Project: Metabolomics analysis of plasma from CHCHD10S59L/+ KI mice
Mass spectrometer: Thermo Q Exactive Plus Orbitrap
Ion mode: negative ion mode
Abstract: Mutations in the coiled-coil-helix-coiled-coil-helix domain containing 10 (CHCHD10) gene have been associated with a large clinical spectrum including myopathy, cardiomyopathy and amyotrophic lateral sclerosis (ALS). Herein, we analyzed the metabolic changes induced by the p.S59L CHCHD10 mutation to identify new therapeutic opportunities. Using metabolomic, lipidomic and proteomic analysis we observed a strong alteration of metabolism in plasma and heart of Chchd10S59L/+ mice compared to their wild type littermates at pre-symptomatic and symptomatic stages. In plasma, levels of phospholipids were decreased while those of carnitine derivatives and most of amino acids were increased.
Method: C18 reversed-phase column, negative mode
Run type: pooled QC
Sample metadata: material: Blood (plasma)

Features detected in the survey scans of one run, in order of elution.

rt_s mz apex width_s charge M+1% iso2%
96 283.995 1.9e5 24 - - -
96 96.968 1.1e6 57 - - -
96 114.933 7.5e5 2 - - -
96 118.926 4.1e5 1 - - -
96 321.967 1.9e5 8 - - -
96 213.889 1.7e5 3 - - -
97 381.006 2.5e5 19 - - -
97 352.014 2.0e5 17 - - -
97 130.050 1.6e5 4 - - -
97 323.029 4.2e5 10 - - -
97 269.879 1.6e5 4 - - -
97 114.933 7.0e5 2 - - -
97 272.958 3.9e5 4 - - -
97 207.836 2.9e5 4 - - -
98 250.952 2.0e5 3 - - -
98 99.924 6.1e5 3 - - -
98 358.047 2.2e5 4 - - -
99 227.960 9.6e5 5 - - -
99 130.086 6.9e5 5 - - -
99 118.926 4.6e5 30 - - -
99 118.932 1.8e5 20 - - -
99 298.974 2.8e5 4 - - -
99 217.944 2.1e5 3 - - -
99 430.068 1.8e5 3 - - -
99 334.950 1.5e5 4 - - -
100 114.933 6.5e5 1 - - -
100 301.026 3.5e5 4 - - -
100 268.044 2.3e5 4 - - -
100 99.007 8.9e5 5 1 7 -
100 347.031 4.7e5 4 - - -
100 153.868 4.3e5 8 - - -
100 273.002 2.4e5 3 - - -
100 199.941 2.3e5 4 - - -
100 432.120 2.2e5 3 1 28 -
100 174.977 1.7e5 4 - - -
100 257.028 6.4e5 3 1 12 -
100 331.072 3.4e5 4 - - -
100 337.003 2.6e5 3 - - -
100 196.028 2.3e5 9 - - -
100 236.969 1.7e5 4 - - -
101 371.001 5.4e5 24 1 15 -
101 275.010 3.7e5 6 - - -
101 119.022 3.4e5 4 - - -
101 259.963 2.5e5 6 - - -
101 484.004 2.2e5 4 1 32 -
101 256.105 2.1e5 4 - - -
101 323.935 2.0e5 3 - - -
101 253.910 1.7e5 5 - - -
101 367.011 8.8e5 27 - - -
101 99.924 6.4e5 2 - - -
101 155.865 3.4e5 6 - - -
101 235.919 3.3e5 4 - - -
101 200.971 2.4e5 5 - - -
101 124.006 1.7e5 13 - - -
101 237.916 1.6e5 3 - - -
101 287.867 2.3e5 5 - - -
102 281.855 5.3e5 6 - - -
102 251.913 4.8e5 6 - - -
102 267.899 2.3e5 6 - - -
102 160.061 2.2e5 6 - - -
102 210.019 2.0e5 9 - - -
102 233.947 5.8e5 7 - - -
102 243.881 7.0e5 6 - - -
102 125.023 1.9e5 132 - - -
102 201.802 4.7e5 17 - - -
102 175.024 2.1e5 4 - - -
103 90.026 4.6e5 33 - - -
104 368.009 8.6e5 27 - - -
104 160.841 3.7e5 24 - - -
104 185.056 3.6e5 7 - - -
104 193.815 2.5e5 10 - - -
104 257.819 6.5e5 70 - - -
104 255.822 6.3e5 71 - - -
105 162.838 3.4e5 17 - - -
105 356.007 3.2e5 15 - - -
105 235.072 2.2e5 4 - - -
106 122.893 5.8e5 12 - - -
106 144.922 4.5e5 1 - - -
106 215.886 3.1e5 12 - - -
106 161.849 2.4e5 11 - - -
106 90.932 2.5e5 14 - - -
106 125.872 2.0e5 12 - - -
106 156.894 1.6e5 52 - - -
107 307.178 1.8e5 3 - - -
107 188.056 8.7e5 5 - - -
108 178.017 5.4e5 9 - - -
108 87.007 6.0e5 253 - - -
108 209.833 3.9e5 11 - - -
108 124.890 2.0e5 11 - - -
108 157.862 4.9e5 11 - - -
108 356.112 2.3e5 5 1 14 -
108 123.901 2.0e5 16 - - -
109 99.924 5.7e5 6 - - -
109 290.089 3.6e5 9 - - -
109 261.851 3.6e5 13 - - -
109 197.902 3.6e5 13 - - -
109 217.865 3.1e5 10 - - -
109 159.859 3.0e5 11 - - -
109 225.897 6.7e5 13 - - -
109 362.051 5.9e5 8 1 13 -
109 163.846 2.3e5 11 - - -
109 295.005 1.6e5 28 - - -
109 227.894 2.3e5 12 - - -
109 219.845 1.9e5 213 - - -
109 164.926 1.5e5 12 - - -
110 99.924 5.4e5 2 - - -
110 162.893 2.5e5 236 - - -
111 215.868 4.4e5 10 - - -
111 147.029 2.7e5 6 - - -
112 99.924 5.2e5 2 - - -
112 341.030 3.0e5 5 1 10 -
112 110.024 1.7e5 4 - - -
112 279.039 1.1e6 5 1 12 36
112 387.985 4.6e5 4 1 12 -
112 367.928 2.8e5 3 - - -
112 333.095 2.2e5 3 - - -
112 342.120 4.4e5 7 - - -
112 405.901 3.6e5 3 1 10 26
112 403.904 3.3e5 4 - - -
112 259.816 2.2e5 63 - - -
112 369.924 1.8e5 3 - - -
113 144.922 5.2e5 39 - - -
113 352.854 5.2e5 12 - - -
113 200.056 1.6e5 5 - - -
113 99.924 4.8e5 2 - - -
113 111.019 2.8e5 45 - - -
113 558.065 2.1e5 14 - - -
114 160.892 1.7e5 25 - - -
115 347.110 2.3e5 3 1 15 -
115 263.882 2.0e5 5 - - -
115 224.023 4.0e5 9 - - -
115 185.962 2.9e5 4 - - -
115 364.890 2.1e5 5 - - -
115 229.069 2.0e5 3 - - -
115 265.879 1.7e5 5 - - -
116 237.934 9.5e5 5 1 7 35
116 232.998 3.5e5 4 - - -
116 245.983 3.2e5 4 - - -
116 245.947 1.8e5 5 - - -
116 243.968 1.6e5 5 - - -
116 59.012 3.2e5 4 - - -
116 202.965 2.7e5 5 - - -
116 297.945 1.9e5 4 - - -
116 159.893 1.7e5 48 - - -
116 171.027 4.4e5 5 - - -
116 231.899 3.7e5 5 - - -
116 225.909 2.3e5 5 - - -
116 273.888 2.2e5 5 - - -
116 222.989 2.1e5 4 - - -
117 99.924 5.2e5 3 - - -
117 245.967 2.6e5 5 - - -
117 114.933 7.1e5 18 - - -
119 142.050 2.1e5 3 - - -
120 99.924 4.7e5 3 - - -
120 97.958 2.5e5 11 - - -
120 235.072 1.8e5 5 - - -
121 160.892 1.6e5 234 - - -
122 664.057 2.5e5 5 1 35 -
122 709.113 2.6e5 5 1 29 20
123 130.050 5.8e5 6 1 8 -
124 73.028 6.6e5 5 - - -
124 253.919 6.1e5 5 - - -
124 232.998 1.6e5 4 - - -
124 171.027 2.0e5 4 - - -
125 237.934 3.6e5 4 - - -
127 221.066 1.9e5 5 - - -
127 118.926 3.6e5 9 - - -
128 117.018 2.8e5 9 - - -
128 253.093 1.9e5 4 - - -
130 99.924 4.8e5 3 - - -
130 219.077 3.7e5 4 1 16 -
130 303.084 2.6e5 6 1 13 -
131 347.040 8.1e5 10 - - -
133 99.924 5.0e5 3 - - -
134 253.861 1.8e5 4 - - -
134 251.864 2.2e5 4 - - -
136 96.949 3.0e5 6 - - -
137 239.903 4.3e5 408 - - -
137 113.988 1.8e5 15 - - -
138 99.924 4.4e5 2 - - -
139 227.905 3.9e5 7 - - -
139 229.902 2.5e5 7 - - -
139 118.926 3.3e5 5 - - -
139 222.989 1.7e5 6 - - -
140 253.919 4.3e5 7 - - -
140 247.963 3.4e5 7 - - -
141 118.926 4.2e5 4 - - -
143 247.839 5.6e5 35 - - -
143 99.924 4.8e5 6 - - -
143 216.909 1.9e5 35 - - -
143 231.854 1.7e5 49 - - -
143 97.958 5.0e5 50 - - -
144 183.876 3.4e5 47 - - -
144 103.919 9.9e5 423 - - -
145 309.870 1.5e5 51 - - -
145 291.865 2.2e5 55 - - -
145 169.882 1.9e5 44 - - -
145 358.811 2.6e5 50 - - -
146 118.926 3.2e5 3 - - -
146 239.887 2.2e5 46 - - -
146 213.887 6.3e5 58 - - -
146 98.963 5.4e5 48 - - -
146 196.885 4.1e5 45 - - -
146 96.934 1.6e5 6 - - -
146 237.888 2.3e5 47 - - -
148 144.922 4.9e5 5 - - -
148 118.926 3.2e5 2 - - -
148 164.947 2.8e5 25 - - -
148 226.918 2.2e5 52 - - -
149 180.912 2.8e5 52 - - -
149 205.071 1.6e5 5 - - -
150 145.050 3.9e5 5 - - -
151 144.922 5.1e5 17 - - -
151 96.934 1.6e5 4 - - -
152 130.086 7.7e5 13 - - -
152 390.108 3.3e5 12 - - -
152 292.141 1.1e6 13 1 15 2
152 164.947 2.6e5 15 - - -
153 159.029 2.6e5 14 - - -
153 145.050 2.6e5 17 - - -
153 202.108 3.4e5 12 - - -
154 96.949 3.4e5 1 - - -
155 227.067 5.8e5 5 - - -
155 99.924 5.1e5 25 - - -
155 260.024 2.5e5 7 - - -
155 273.073 3.4e5 5 1 12 -
158 118.926 3.2e5 18 - - -
159 96.949 2.9e5 2 - - -
160 204.892 2.8e5 48 - - -
163 173.045 1.8e5 5 - - -
164 115.039 2.4e5 16 - - -
167 96.949 2.2e5 6 - - -
168 164.947 1.9e5 19 - - -
168 144.922 5.0e5 2 - - -
170 118.926 3.0e5 6 - - -
170 147.065 2.3e5 2 - - -
170 180.033 1.6e5 7 - - -
170 173.008 6.1e5 11 - - -
171 144.922 4.9e5 3 - - -
171 147.065 2.3e5 2 - - -
171 99.924 4.4e5 2 - - -
172 129.018 3.6e5 13 - - -
173 145.050 3.6e5 10 1 9 -
174 99.924 4.5e5 1 - - -
175 99.924 4.6e5 12 - - -
175 188.002 2.2e5 6 1 9 -
175 387.115 1.9e5 1 - - -
177 275.958 1.9e5 5 1 15 -
178 118.926 2.9e5 3 - - -
178 113.023 2.6e5 6 - - -
178 267.074 2.8e5 11 1 10 -
180 118.926 2.8e5 11 - - -
182 113.023 2.3e5 7 - - -
182 205.071 1.6e5 5 - - -
189 99.924 4.4e5 6 - - -
191 205.935 2.1e5 299 - - -
193 118.926 2.9e5 20 - - -
193 90.932 2.0e5 6 - - -
198 90.932 2.1e5 7 - - -
201 145.050 3.1e5 47 - - -
202 61.987 2.5e5 16 - - -
203 308.995 9.1e5 6 - - -
203 299.936 2.2e5 4 1 16 66
203 318.010 1.9e5 5 - - -
203 474.074 1.6e5 4 1 27 -
203 232.059 4.7e5 6 - - -
203 355.000 2.2e5 6 - - -
203 428.068 2.1e5 4 1 23 -
203 297.939 2.0e5 4 - - -
203 288.937 1.7e5 4 - - -
203 147.044 2.4e5 3 1 13 11
204 294.030 2.3e5 6 - - -
204 326.911 2.7e5 4 1 15 -
204 324.914 2.6e5 4 - - -
204 312.003 1.6e5 6 - - -
204 99.925 5.9e5 54 - - -
204 113.023 2.5e5 18 - - -
204 123.901 1.8e5 172 - - -
206 370.128 2.9e5 6 1 16 -
207 147.065 2.3e5 6 - - -
209 163.941 2.5e5 300 - - -
210 98.955 2.6e5 2 - - -
210 118.926 2.5e5 2 - - -
212 118.926 2.8e5 9 - - -
216 61.987 2.4e5 4 - - -
217 236.930 1.9e5 161 - - -
221 118.926 2.2e5 1 - - -
222 113.023 2.2e5 16 - - -
223 61.987 2.6e5 6 - - -
224 118.926 2.4e5 3 - - -
225 118.926 2.5e5 3 - - -
225 90.932 2.1e5 28 - - -
228 285.910 2.4e5 157 - - -
229 118.926 2.5e5 6 - - -
229 146.960 1.9e5 86 - - -
230 245.114 3.4e5 5 - - -
232 113.023 3.2e5 26 1 7 -
233 179.936 2.7e5 312 - - -
234 257.914 1.6e5 113 - - -
236 142.050 1.7e5 18 - - -
236 90.932 2.2e5 39 - - -
236 117.055 3.9e5 6 1 6 -
236 118.926 2.5e5 5 - - -
242 118.926 2.7e5 2 - - -
246 198.936 8.6e5 250 - - -
248 61.987 2.5e5 24 - - -
251 118.926 2.6e5 2 - - -
252 170.941 1.8e5 199 - - -
255 113.023 2.4e5 31 - - -
257 235.072 1.6e5 5 1 14 -
259 118.926 2.5e5 2 - - -
262 118.926 2.3e5 3 - - -
267 61.987 2.6e5 18 - - -
267 117.018 2.2e5 47 - - -
268 145.069 3.0e5 6 - - -
269 308.099 2.2e5 289 1 17 -
269 212.054 1.8e5 5 - - -
271 61.987 2.4e5 3 - - -
274 118.926 2.5e5 16 - - -
276 61.987 2.5e5 5 - - -
278 90.932 2.3e5 44 - - -
279 217.865 5.1e5 138 - - -
279 233.931 3.0e5 367 1 6 -
280 215.868 7.1e5 138 - - -
282 99.925 5.1e5 39 - - -
283 61.987 2.7e5 7 - - -
284 146.960 2.0e5 29 - - -
285 117.055 4.8e5 4 1 6 -
287 113.023 2.3e5 8 - - -
289 101.023 3.9e5 89 1 7 -
291 61.987 2.8e5 16 - - -
292 117.055 6.5e5 4 1 6 -
292 261.978 1.7e5 5 - - -
293 387.115 2.5e5 1 - - -
293 159.065 2.7e5 8 1 11 -
294 118.926 2.9e5 5 - - -
294 235.082 4.0e5 4 1 11 -
295 309.110 4.8e5 3 1 16 -
295 113.023 2.3e5 17 - - -
298 132.867 2.3e5 80 - - -
301 164.071 5.3e5 5 1 11 -
301 236.093 3.6e5 5 1 14 -
302 327.128 2.2e5 5 1 18 -
303 118.926 2.7e5 11 - - -
303 61.987 2.9e5 6 - - -
304 117.055 2.0e5 12 - - -
306 340.104 1.6e5 3 - - -
307 313.057 2.0e5 5 1 16 -
308 146.960 2.4e5 26 - - -
309 118.926 2.6e5 4 - - -
309 287.089 1.1e6 3 1 11 3
309 277.060 3.2e5 3 - - -
309 365.948 1.9e5 3 1 15 53
316 187.061 5.7e5 4 1 11 -
316 394.011 4.5e5 4 1 18 -
316 357.021 1.6e5 3 - - -
316 348.005 1.0e6 4 1 14 -
316 99.925 6.7e5 73 - - -
316 61.987 3.0e5 16 - - -
316 117.018 2.7e5 175 - - -
317 333.041 3.9e5 4 1 16 -
317 287.044 3.4e5 4 1 14 7
317 429.155 2.9e5 3 1 29 -
317 261.042 2.2e5 4 - - -
317 338.947 2.2e5 3 1 22 71
317 336.950 2.0e5 3 1 18 -
317 351.014 1.7e5 4 1 17 56
317 407.173 4.1e5 2 1 26 -
317 116.049 3.9e5 3 - - -
317 552.096 2.3e5 3 1 28 -
318 249.063 3.8e5 3 1 16 -
319 134.874 2.2e5 69 - - -
321 204.981 4.9e5 6 1 8 -
321 100.003 2.4e5 3 - - -
321 262.034 2.0e5 4 - - -
322 118.926 2.9e5 14 - - -
322 209.833 2.1e5 101 - - -
322 219.845 1.7e5 96 - - -
323 205.839 5.8e5 129 - - -
323 195.810 1.7e5 40 - - -
324 113.023 2.5e5 33 - - -
324 301.057 6.0e5 3 1 12 -
325 101.023 3.7e5 51 - - -
326 213.004 2.1e5 4 1 10 -
326 197.807 2.1e5 42 - - -
327 261.978 2.3e5 11 - - -
333 207.836 5.7e5 127 - - -
334 146.053 2.4e5 38 - - -
335 428.112 9.1e5 3 1 20 25
335 146.960 2.5e5 27 - - -
335 90.932 2.2e5 45 - - -
336 414.097 2.2e5 2 1 21 40
336 125.023 2.4e5 7 - - -
338 195.077 1.6e5 4 - - -
339 225.088 2.0e5 4 1 15 -
339 286.091 3.1e5 3 - - -
340 184.061 3.6e5 3 - - -
343 101.060 3.5e5 20 1 10 -
343 176.038 5.9e5 5 - - -
344 202.018 1.6e5 4 - - -
